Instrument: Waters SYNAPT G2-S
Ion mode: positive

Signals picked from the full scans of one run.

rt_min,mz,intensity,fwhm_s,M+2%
28.18,722.420,5.9e2,3,-
28.18,782.470,5.8e2,2,-
28.18,605.337,4.5e2,2,-
28.18,635.366,4.1e2,4,-
28.18,694.917,3.2e2,5,-
28.19,612.354,4.9e2,2,-
28.19,804.483,3.4e2,5,-
28.19,493.301,9.1e2,3,-
28.19,648.852,8.6e2,1,-
28.19,527.660,8.3e2,5,-
28.19,472.943,7.8e2,7,-
28.19,552.290,6.9e2,10,-
28.19,752.433,5.9e2,2,-
28.19,451.199,5.8e2,1,-
28.19,591.360,4.5e2,5,-
28.19,522.655,4.4e2,4,-
28.19,574.804,3.3e2,3,-
28.19,537.659,3.2e2,5,-
28.20,467.270,9.0e2,16,-
28.20,694.924,6.6e2,1,-
28.20,582.819,5.8e2,3,-
28.20,516.632,5.3e2,2,-
28.20,495.956,5.2e2,3,-
28.20,221.138,4.8e2,3,-
28.20,239.148,4.2e2,13,-
28.20,531.313,7.6e2,10,-
28.20,670.881,5.3e2,2,-
28.20,487.949,4.5e2,2,-
28.20,709.411,4.4e2,7,-
28.20,744.432,3.1e2,1,-
28.21,527.989,7.5e2,4,-
28.21,463.279,5.6e2,2,-
28.21,323.193,3.8e2,4,-
28.21,89.060,5.5e2,9,-
28.21,709.422,4.4e2,3,-
28.21,308.184,3.4e2,3,-
28.21,633.863,3.1e2,5,-
28.21,752.441,8.4e2,6,-
28.21,530.978,7.4e2,5,-
28.21,452.262,6.6e2,15,-
